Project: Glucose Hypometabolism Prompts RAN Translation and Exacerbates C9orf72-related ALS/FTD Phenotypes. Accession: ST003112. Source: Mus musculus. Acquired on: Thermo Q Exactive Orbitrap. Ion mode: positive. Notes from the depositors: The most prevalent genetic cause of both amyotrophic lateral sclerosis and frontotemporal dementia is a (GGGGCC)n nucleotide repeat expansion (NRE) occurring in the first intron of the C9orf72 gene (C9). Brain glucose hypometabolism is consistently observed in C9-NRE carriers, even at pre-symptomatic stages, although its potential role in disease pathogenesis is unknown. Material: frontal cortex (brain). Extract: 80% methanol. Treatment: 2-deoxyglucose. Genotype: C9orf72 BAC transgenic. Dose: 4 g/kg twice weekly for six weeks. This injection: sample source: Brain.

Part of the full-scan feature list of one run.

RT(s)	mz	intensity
19	83.060	3.5e6
42	81.045	1.8e6
56	83.060	3.7e6
67	81.045	1.8e6
74	83.060	3.8e6
74	144.982	7.3e5
77	81.045	1.6e6
100	81.045	1.5e6
115	393.284	3.8e6
115	581.700	3.5e6
115	611.051	2.1e6
115	625.726	1.2e6
115	376.257	7.0e5
116	537.674	7.5e6
116	552.349	6.2e6
116	596.375	3.0e6
116	841.520	1.7e6
117	493.648	9.3e6
117	508.323	9.2e6
117	522.999	8.9e6
117	478.973	8.4e6
117	665.416	8.0e6
117	687.429	7.6e6
117	709.442	7.1e6
117	731.455	6.1e6
117	464.297	5.6e6
117	753.468	5.5e6
117	567.025	5.2e6
117	775.481	4.5e6
117	797.494	3.1e6
117	819.507	2.6e6
117	863.533	1.1e6
117	640.401	7.7e5
117	885.546	6.7e5
118	643.403	7.7e6
118	621.390	7.0e6
118	449.622	3.3e6
120	599.377	4.8e6
120	577.364	4.2e6
120	555.351	3.0e6
120	533.338	1.9e6
120	291.215	8.3e5
120	489.312	7.6e5
121	308.242	1.3e6
121	511.325	1.2e6
121	205.143	6.5e5
122	83.060	6.2e6
122	306.262	1.7e6
122	384.294	1.5e6
124	288.288	6.3e6
124	233.174	6.6e5
125	212.142	8.3e5
125	266.159	7.6e5
125	249.132	7.5e5
126	326.252	3.1e6
126	309.226	3.1e6
127	239.088	2.6e6
127	228.195	6.7e5
129	217.106	1.2e6
130	251.184	2.4e7
130	83.060	6.4e6
130	273.166	3.2e6
130	268.211	2.6e6
130	81.045	1.9e6
130	234.133	8.8e5
131	163.132	2.9e6
133	325.221	1.5e6
133	342.247	1.0e6
134	520.331	7.5e5
134	347.202	5.9e5
135	476.305	1.2e6
138	432.278	1.9e6
139	193.143	2.5e6
140	388.252	3.5e6
140	210.169	1.0e6
140	215.125	6.9e5
143	344.226	4.4e6
148	300.200	4.3e6
148	283.174	1.0e6
154	83.060	4.9e6
154	256.174	3.3e6
154	239.148	3.2e6
162	195.122	9.9e6
162	212.148	2.6e6
162	163.132	2.5e6
162	217.104	1.3e6
163	114.091	2.1e6
163	124.075	1.6e6
167	138.091	3.3e6
168	198.052	1.9e6
168	239.078	1.3e6
168	222.052	1.0e6
168	181.025	6.5e5
175	151.096	7.4e6
175	168.122	3.5e6
175	173.078	1.4e6
175	244.190	7.9e5
175	130.086	6.2e5
175	244.263	5.9e5
176	264.231	1.8e6
176	533.323	1.3e6
177	247.166	2.1e6
177	124.087	9.8e5
183	155.117	6.8e5
184	250.215	7.8e5
184	206.190	6.0e5
202	83.060	4.5e6
203	164.081	1.1e6
204	97.076	6.6e5
206	124.052	6.0e5
207	123.055	8.4e7
208	97.076	6.4e5
209	95.060	7.6e5
211	83.060	4.4e6
216	153.065	2.0e6
222	96.044	1.7e6
224	81.044	1.6e6
230	126.127	6.5e5
232	83.060	3.9e6
232	222.184	1.9e6
237	250.092	8.2e5
242	83.060	3.6e6
248	83.060	4.1e6
249	208.169	2.3e6
261	83.060	3.7e6
264	246.169	1.4e6
265	83.060	3.9e6
265	81.044	1.8e6
269	168.065	2.2e6
269	150.054	7.0e5
272	130.159	1.6e7
273	131.162	1.5e6
281	130.086	9.3e5
281	118.122	8.4e5
281	238.179	7.1e5
283	199.079	7.7e5
289	257.098	7.2e6
291	252.143	5.2e6
292	235.117	4.2e6
292	217.106	3.7e6
292	173.080	1.3e6
297	83.060	4.9e6
305	150.112	9.6e6
305	151.115	6.3e5
306	83.060	6.1e6
306	232.153	5.7e6
306	102.127	6.1e5
307	247.166	1.2e6
311	268.118	1.7e6
311	268.083	6.8e5
313	95.060	7.0e5
315	268.103	2.8e8
315	479.190	2.0e6
315	187.053	1.2e6
316	83.060	5.8e6
316	269.100	2.8e6
317	268.115	1.3e6
319	180.138	8.9e6
319	236.163	4.0e6
319	224.163	7.3e5
322	172.132	1.6e6
322	137.058	7.2e5
323	163.132	2.5e6
324	114.091	1.1e6
325	136.061	5.1e7
325	123.055	1.7e6
325	137.058	8.7e5
325	177.088	6.9e5
325	229.154	6.4e5
328	113.071	1.1e6
330	83.060	5.0e6
330	118.086	8.9e5
332	81.045	1.6e6
333	270.154	6.2e5
334	118.086	8.1e5
334	270.169	7.1e5
339	146.117	1.2e7
339	178.122	6.4e5
341	114.066	1.0e8
341	227.124	2.7e7
341	115.069	4.6e6
341	115.063	1.2e6
341	228.121	5.9e5
342	123.055	1.8e6
342	136.048	1.8e6
342	172.119	1.7e6
342	158.153	8.5e5
345	130.086	2.2e6
347	130.122	5.9e5
349	102.127	3.9e6
354	218.138	1.2e7
355	118.086	8.7e5
357	158.117	2.5e6
359	241.154	4.6e6
360	234.076	7.9e5
361	340.135	1.7e6
363	104.070	6.1e5
364	171.112	9.8e5
365	291.043	4.0e6
365	229.154	2.1e6
366	269.061	2.0e6
366	138.049	1.6e6
366	203.124	1.4e6
368	102.066	1.6e6
368	166.122	1.2e6
368	114.091	1.1e6
369	238.104	5.0e6
369	139.050	1.7e6
369	210.148	7.1e5
371	136.061	1.1e6
373	159.027	1.7e7
373	175.001	5.0e6
373	271.074	7.0e5
374	137.045	7.7e7
374	200.054	4.3e6
374	178.072	1.6e6
375	295.065	8.7e6
375	138.042	1.2e6
376	195.098	2.3e6
376	116.107	1.6e6
378	159.027	1.4e7
378	175.001	4.6e6
378	273.083	1.3e6
379	83.060	4.5e6
381	114.091	1.2e6
382	178.122	4.8e6
385	182.081	1.1e6
385	200.034	7.9e5
392	144.101	2.9e6
394	196.133	7.1e6
395	262.164	4.6e6
395	186.098	3.5e6
397	114.066	3.2e6
398	83.060	4.6e6
398	196.080	4.1e6
399	166.086	2.8e7
399	120.080	6.3e6
399	132.101	4.5e6
399	76.076	1.8e6
399	105.042	8.3e5
399	207.112	7.9e5
399	268.103	7.8e5
400	118.122	5.0e6
400	185.064	2.6e6
407	136.075	4.2e6
407	86.096	1.4e6
407	197.136	8.9e5
408	204.122	3.3e8
408	83.060	5.3e6
408	152.106	3.6e6
408	205.120	1.1e6
410	243.059	1.7e6
412	132.101	3.3e7
412	227.085	2.1e7
412	205.104	3.5e6
412	114.091	1.3e6
412	173.128	1.2e6
413	86.096	1.8e6
415	155.053	3.3e6
415	495.165	7.3e5
417	291.069	8.9e6
417	307.043	2.7e6
417	332.095	2.2e6
417	136.061	7.4e5
419	119.089	3.6e6
419	130.159	1.3e6
419	138.042	8.5e5
420	176.139	8.4e6
420	327.140	3.2e6
420	258.130	6.7e5
421	118.086	7.9e7
421	119.089	4.6e6
421	423.133	3.5e6
421	163.132	2.9e6
421	559.149	2.3e6
423	137.045	6.3e7
423	269.087	3.9e7
423	212.127	1.4e6
424	83.060	4.6e6
424	151.086	2.0e6
424	178.072	1.3e6
425	537.167	5.3e6
426	220.117	1.9e6
428	401.151	7.5e6
428	248.148	3.7e6
430	133.076	1.1e6
430	73.039	6.8e5
432	133.072	2.8e8
432	136.061	8.0e5
432	354.092	7.2e5
433	90.066	2.8e7
433	265.136	1.3e7
433	102.066	7.9e6
433	286.085	4.6e6
433	134.068	4.4e6
433	196.080	2.5e6
433	420.125	1.1e6
433	352.117	8.6e5
433	220.064	6.1e5
434	155.053	2.1e8
434	171.027	1.6e7
434	138.054	2.4e6
434	191.124	1.5e6
436	218.077	1.1e7
436	83.060	3.6e6
436	152.045	1.5e6
436	172.558	1.4e6
436	218.579	8.4e5
437	257.588	7.3e5
438	155.053	2.2e8
438	287.117	2.1e7
438	156.050	3.2e6
438	114.091	1.4e6
438	173.025	1.2e6
438	363.103	7.5e5
438	301.090	5.8e5
439	224.077	8.2e5
440	233.082	1.5e6
442	162.075	1.1e7
443	138.054	9.4e6
444	145.072	4.4e6
444	163.082	1.3e6
444	130.159	1.3e6
444	81.045	1.2e6
445	185.064	7.9e6
445	317.128	1.4e6
446	299.117	4.1e6
448	245.160	2.4e6
448	171.076	9.8e5
449	277.136	3.9e6
449	138.091	1.5e6
450	123.055	1.4e6
451	148.133	1.2e6
454	141.065	6.8e6
455	244.092	5.5e6
455	188.070	1.4e6
456	205.097	2.8e6
456	118.086	1.5e6
456	130.159	1.3e6
456	487.177	8.2e5
458	155.053	4.3e7
458	112.050	2.9e6
458	133.031	1.6e6
458	367.142	6.5e5
458	74.096	6.3e5
458	266.074	6.1e5
459	151.061	1.0e6
459	144.982	7.5e5
460	150.058	1.9e7
464	116.045	9.0e5
465	286.104	8.6e5
468	263.156	4.3e6
468	228.083	2.3e6
469	227.085	1.1e8
469	74.096	7.7e5
470	243.059	1.4e7
470	83.060	4.3e6
470	431.182	3.2e6
470	116.045	3.0e6
470	212.094	2.7e6
470	146.075	2.3e6
470	326.125	1.0e6
470	303.071	8.7e5
471	205.104	2.0e8
471	145.072	5.2e7
471	133.072	3.0e7
471	206.101	4.5e6
471	282.119	2.6e6
471	203.139	1.6e6
471	224.077	1.6e6
471	102.066	1.4e6
472	409.200	8.0e6
472	104.070	9.3e5
472	73.039	8.8e5
472	146.069	7.8e5
474	116.045	2.8e6
475	130.086	2.4e6
475	349.168	1.4e6
475	81.045	1.1e6
476	227.076	7.3e5
477	163.132	3.4e6
477	148.096	6.4e5
478	235.114	6.2e5
479	83.060	4.1e6
479	182.117	3.0e6
479	118.086	2.7e6
479	227.074	7.5e5
481	257.096	6.7e5
482	104.107	1.6e6
483	123.055	1.3e6
483	114.091	1.2e6
484	194.117	2.0e6
484	136.061	7.0e5
485	155.053	4.5e6
485	130.159	1.3e6
487	187.107	1.2e6
487	166.086	1.1e6
488	83.060	3.9e6
488	159.112	8.2e5
489	118.086	1.6e7
